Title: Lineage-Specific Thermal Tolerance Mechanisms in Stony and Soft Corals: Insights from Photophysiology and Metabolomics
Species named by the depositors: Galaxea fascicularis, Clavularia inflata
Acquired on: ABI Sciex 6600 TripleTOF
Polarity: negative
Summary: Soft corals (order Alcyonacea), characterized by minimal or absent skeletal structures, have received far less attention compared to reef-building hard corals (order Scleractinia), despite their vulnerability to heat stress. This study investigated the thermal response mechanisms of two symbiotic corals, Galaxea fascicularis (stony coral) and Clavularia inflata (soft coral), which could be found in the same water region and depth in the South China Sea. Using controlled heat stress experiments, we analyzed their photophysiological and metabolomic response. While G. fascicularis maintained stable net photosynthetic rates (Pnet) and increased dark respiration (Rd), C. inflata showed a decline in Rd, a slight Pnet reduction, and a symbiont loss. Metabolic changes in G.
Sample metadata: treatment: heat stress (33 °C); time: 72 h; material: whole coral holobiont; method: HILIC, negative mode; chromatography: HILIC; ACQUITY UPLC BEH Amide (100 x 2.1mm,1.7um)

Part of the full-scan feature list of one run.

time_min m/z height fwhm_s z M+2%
1.57 697.3773 6.9e3 7 1 -
1.57 587.3005 4.9e3 7 - -
1.57 121.0293 3.9e3 67 - -
1.57 609.2606 3.6e3 6 - -
1.57 387.1747 3.5e3 8 - -
1.57 684.2743 3.3e3 7 - -
1.58 253.0926 2.9e4 7 - -
1.58 593.2809 2.3e4 7 1 23
1.58 285.0459 1.9e4 36 - -
1.58 523.2543 1.9e4 7 - -
1.58 525.2763 1.8e4 10 1 -
1.58 955.5405 1.7e4 52 - -
1.58 489.3045 1.7e4 7 1 -
1.58 549.3203 1.6e4 9 1 -
1.58 273.1855 1.6e4 7 1 -
1.58 591.2665 1.5e4 7 1 -
1.58 969.5214 1.5e4 8 1 -
1.58 393.2259 1.4e4 24 - -
1.58 699.3856 1.3e4 8 - -
1.58 487.2869 1.1e4 7 - -
1.58 483.2685 1.1e4 36 1 -
1.58 845.5021 1.0e4 12 1 -
1.58 685.3037 9.7e3 7 1 -
1.58 651.2924 7.9e3 9 1 -
1.58 99.0086 6.8e3 40 - -
1.58 751.2244 5.0e3 17 - -
1.58 585.2891 4.3e3 8 - -
1.58 973.5505 4.3e3 9 - -
1.58 287.0444 4.0e3 24 - -
1.58 667.2635 4.0e3 5 - -
1.58 227.2009 3.9e3 43 - -
1.58 409.2210 3.7e3 17 - -
1.58 343.0817 3.6e3 13 - -
1.58 905.5301 3.5e3 14 - -
1.58 267.1247 3.4e3 6 - -
1.58 583.3087 3.3e3 7 - -
1.58 95.0135 3.0e3 34 - -
1.58 795.5597 2.9e3 4 - -
1.58 195.0144 2.5e3 14 - -
1.58 211.1337 2.4e3 4 - -
1.58 906.5470 2.3e3 8 - -
1.59 301.0246 1.3e4 44 - -
1.59 681.3794 8.4e3 6 1 -
1.59 921.5559 5.4e3 10 - -
1.59 160.0611 5.2e3 44 - -
1.59 983.5710 4.9e3 31 - -
1.59 233.1540 4.7e3 85 - -
1.59 673.3403 4.3e3 11 - -
1.59 465.2795 4.0e3 5 - -
1.59 281.2479 3.7e3 27 - -
1.59 371.1855 3.6e3 19 - -
1.60 347.2582 3.5e4 6 1 -
1.60 1020.5550 2.8e4 54 - -
1.60 847.5140 1.1e4 10 1 -
1.60 996.5433 1.0e4 39 - -
1.60 895.5770 8.9e3 6 1 -
1.60 903.5501 8.0e3 25 1 -
1.60 447.2595 7.8e3 6 1 -
1.60 893.5638 7.0e3 6 - -
1.60 387.2504 6.6e3 5 - -
1.60 122.9753 5.3e3 50 - -
1.60 862.6141 4.4e3 15 - -
1.60 477.2790 3.8e3 27 - -
1.60 399.1924 3.4e3 9 - -
1.60 321.2054 2.6e3 5 - -
1.60 166.0500 2.4e3 5 - -
1.61 485.2734 1.6e4 9 1 -
1.61 969.5374 1.5e4 12 1 -
1.61 225.0259 1.2e4 25 - -
1.61 968.5219 1.0e4 34 - -
1.61 419.2546 7.5e3 5 - -
1.61 463.2386 5.1e3 5 - -
1.61 965.5105 4.3e3 10 - -
1.61 223.0274 3.2e3 69 - -
1.61 805.5379 2.8e3 5 - -
1.62 317.2112 1.0e4 7 - -
1.62 463.2894 8.8e3 9 - -
1.63 523.3072 1.1e4 10 - -
1.63 417.2179 9.2e3 7 1 -
1.63 270.9761 7.0e3 30 - -
1.63 515.2854 6.5e3 7 - -
1.63 804.6032 4.8e3 18 - -
1.63 286.0479 4.8e3 25 - -
1.63 499.2663 3.7e3 11 - -
1.63 497.2716 3.6e3 5 - -
1.63 433.1909 3.5e3 5 - -
1.63 1023.5703 3.3e3 5 - -
1.63 339.1839 3.2e3 13 - -
1.63 273.2205 3.0e3 5 - -
1.63 405.1878 2.8e3 7 - -
1.63 199.1697 2.6e3 62 - -
1.65 521.2505 8.1e3 7 1 -
1.65 971.5424 6.9e3 16 1 -
1.65 861.6063 5.1e3 11 - -
1.65 387.0970 4.9e3 20 - -
1.65 430.2054 4.5e3 12 - -
1.65 464.3057 4.3e3 7 - -
1.65 439.1953 4.1e3 16 - -
1.65 296.0825 3.9e3 10 - -
1.65 1039.5507 3.8e3 26 1 -
